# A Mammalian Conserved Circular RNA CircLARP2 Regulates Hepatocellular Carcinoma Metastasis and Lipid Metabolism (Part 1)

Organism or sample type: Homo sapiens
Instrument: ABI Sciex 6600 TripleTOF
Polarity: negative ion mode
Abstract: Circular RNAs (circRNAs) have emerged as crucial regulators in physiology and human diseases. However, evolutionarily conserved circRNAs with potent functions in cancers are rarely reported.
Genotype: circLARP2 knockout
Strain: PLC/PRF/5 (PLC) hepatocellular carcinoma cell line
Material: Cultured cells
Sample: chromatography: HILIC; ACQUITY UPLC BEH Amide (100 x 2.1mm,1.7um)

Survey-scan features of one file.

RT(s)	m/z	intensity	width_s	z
244	647.3763	1.1e5	11	-
245	478.3322	1.2e5	12	1
246	498.8508	1.2e5	127	-
248	451.3119	1.4e5	9	1
249	556.8842	1.3e5	31	-
249	430.8627	1.2e5	128	-
252	488.8964	1.5e5	80	-
257	393.2791	5.9e5	6	1
257	391.2094	2.7e5	10	1
257	403.3078	1.9e5	9	1
257	340.2121	1.1e5	10	-
258	385.1922	7.6e5	9	1
258	323.2215	5.7e5	9	1
258	355.1595	5.0e5	10	1
258	649.3917	3.4e5	9	1
258	453.1799	3.4e5	10	1
258	533.4570	3.0e5	6	1
258	515.1506	2.7e5	11	1
258	663.4156	2.3e5	9	1
258	446.1625	2.2e5	10	1
258	601.4447	2.2e5	6	1
258	301.2394	2.1e5	6	1
258	873.6508	1.5e5	6	1
258	941.6383	1.5e5	6	1
258	669.4324	1.4e5	9	1
258	293.1770	1.3e5	10	-
258	811.6808	1.2e5	7	1
258	657.1432	1.2e5	11	1
258	805.6632	1.2e5	5	-
258	374.1334	1.2e5	8	1
258	313.1927	1.1e5	9	-
258	401.1640	1.0e5	9	-
259	231.9321	3.4e5	10	1
259	521.1674	3.1e5	10	1
259	595.4275	2.8e5	8	1
259	731.4033	2.3e5	9	1
259	459.1971	1.6e5	8	-
259	799.3907	1.5e5	9	1
259	583.1386	1.3e5	12	-
259	417.2090	1.2e5	11	-
259	527.1846	1.2e5	11	-
259	1009.6268	1.1e5	8	1
259	793.3749	1.1e5	9	1
259	879.6678	1.1e5	9	1
260	589.1552	2.3e5	12	1
260	651.1262	1.1e5	13	-
262	446.3326	1.2e5	9	1
262	472.3483	9.9e4	13	-
269	675.4078	1.1e5	10	1
270	609.1540	1.3e5	11	1
271	349.2373	1.2e6	7	1
271	479.1958	4.6e5	8	1
271	715.4472	1.7e5	7	1
271	647.4594	1.5e5	7	1
271	327.2552	1.5e5	7	-
271	783.4349	1.5e5	8	1
271	339.2098	1.4e5	7	-
271	653.4763	1.4e5	7	1
271	395.2302	1.3e5	8	1
271	401.1790	1.1e5	9	-
271	563.1560	1.1e5	8	-
271	789.4520	1.1e5	7	-
272	411.2079	1.0e6	8	1
272	393.2791	8.4e5	10	1
272	417.2249	3.4e5	8	1
272	615.1710	2.7e5	9	1
272	541.1663	2.6e5	9	1
272	485.2128	2.5e5	8	1
272	502.2252	2.2e5	10	1
272	585.4881	2.1e5	6	1
272	553.2001	1.7e5	8	1
272	639.5595	1.5e5	6	1
272	723.5985	1.4e5	7	1
272	721.4641	1.3e5	6	1
272	381.1752	1.3e5	12	-
272	427.1799	1.2e5	8	-
272	473.2719	1.1e5	10	1
272	851.4220	1.1e5	9	1
273	403.3078	7.9e5	9	1
273	547.1833	3.5e5	9	1
273	677.1417	1.4e5	11	1
273	683.1592	1.3e5	11	1
273	420.2981	1.0e5	11	-
274	745.1302	1.1e5	11	-
276	580.4006	1.6e5	14	1
286	427.3016	1.5e5	12	-
294	370.2799	1.1e5	12	-
298	561.3391	1.2e5	12	-
300	696.3114	1.2e5	11	-
301	628.3235	1.2e5	13	1
302	560.3356	3.9e5	12	-
302	622.3065	1.1e5	14	1
306	459.3290	1.8e5	10	1
327	459.3290	4.0e5	10	1
337	572.8554	1.0e5	105	-
346	459.3289	2.4e5	11	1
355	624.4270	1.3e5	12	1
358	489.2550	2.1e5	11	1
358	359.1550	1.9e5	7	1
358	559.2184	1.1e5	10	1
359	443.2491	1.2e6	11	1
359	650.4429	3.8e5	14	1
359	578.1432	1.1e5	11	1
360	427.2175	1.2e5	10	1
362	506.3634	2.1e5	10	1
365	583.3793	5.6e5	10	1
368	436.8791	1.5e5	114	-
369	306.9201	2.3e5	181	-
369	300.9032	2.2e5	198	-
369	368.8909	2.1e5	191	-
369	238.9322	1.8e5	123	-
369	546.8554	1.3e5	11	-
371	446.9073	1.0e6	11	1
371	384.9366	8.7e5	15	-
371	440.8902	6.6e5	13	-
371	452.9245	5.2e5	14	-
371	508.8778	4.8e5	20	-
371	520.9118	3.0e5	15	-
371	218.9826	2.9e5	17	-
371	482.8790	2.6e5	11	-
371	362.9422	2.6e5	12	-
371	420.9082	2.4e5	34	-
371	550.8663	2.3e5	13	-
371	225.8976	2.3e5	11	-
371	488.8963	2.0e5	29	-
371	650.8704	2.0e5	10	-
371	254.9269	1.9e5	14	-
371	232.9153	1.8e5	65	-
371	524.8509	1.7e5	13	-
371	556.8836	1.7e5	40	-
371	424.9123	1.7e5	12	-
371	638.8373	1.7e5	9	-
371	248.9101	1.6e5	16	-
371	433.8733	1.6e5	12	-
371	588.8996	1.6e5	14	-
371	468.8989	1.6e5	11	-
371	388.8751	1.6e5	10	-
371	598.8565	1.4e5	11	-
371	374.9080	1.4e5	126	-
371	282.9370	1.4e5	16	-
371	504.8675	1.4e5	100	-
371	624.8705	1.3e5	10	-
371	268.9551	1.3e5	13	-
371	570.8484	1.3e5	11	-
371	316.8882	1.3e5	11	-
371	530.8689	1.3e5	16	-
371	336.9429	1.2e5	22	-
371	676.4587	1.2e5	11	-
371	328.9049	1.2e5	19	-
371	256.9964	1.1e5	10	-
371	718.8587	1.1e5	11	-
371	501.8616	1.1e5	7	-
371	350.9247	1.1e5	15	-
371	322.9053	1.1e5	16	-
371	346.9034	1.1e5	12	-
371	498.8507	1.0e5	101	-
371	492.9002	1.0e5	30	-
371	234.9123	1.0e5	4	-
372	514.8948	6.6e5	11	-
372	256.9558	6.2e5	10	-
372	582.8824	4.1e5	9	-
372	294.9544	3.7e5	13	1
372	576.8654	3.5e5	17	-
372	258.9168	2.9e5	11	-
372	254.9178	2.6e5	14	-
372	371.9021	2.5e5	10	-
372	644.8534	2.4e5	10	-
372	204.9568	2.2e5	13	-
372	248.9006	2.1e5	13	-
372	217.1125	2.1e5	11	-
372	439.8897	2.1e5	10	-
372	285.9094	2.0e5	9	-
372	365.8854	2.0e5	9	-
372	239.9036	2.0e5	12	-
372	618.8537	1.7e5	11	-
372	502.8611	1.7e5	11	-
372	311.9355	1.6e5	12	-
372	262.9380	1.4e5	11	-
372	233.9311	1.4e5	11	-
372	416.8966	1.3e5	12	-
372	323.2215	1.3e5	6	-
372	308.9078	1.2e5	10	-
372	507.8775	1.2e5	7	-
372	520.8537	1.1e5	5	-
372	210.9498	1.1e5	11	-
372	536.8863	1.1e5	12	-
372	686.8414	1.0e5	16	-
373	203.0602	7.0e5	11	1
373	1326.7585	3.8e5	9	1
373	249.9788	3.4e5	11	-
373	278.9157	3.3e5	10	-
373	284.9326	1.6e5	9	-
373	236.1059	1.5e5	14	-
373	536.3741	1.2e5	9	-
373	297.1539	1.2e5	11	-
373	712.8417	1.1e5	79	-
373	246.9370	1.1e5	11	-
373	1001.4808	1.0e5	13	1
373	224.9388	1.0e5	5	-
374	288.9375	6.2e5	12	1
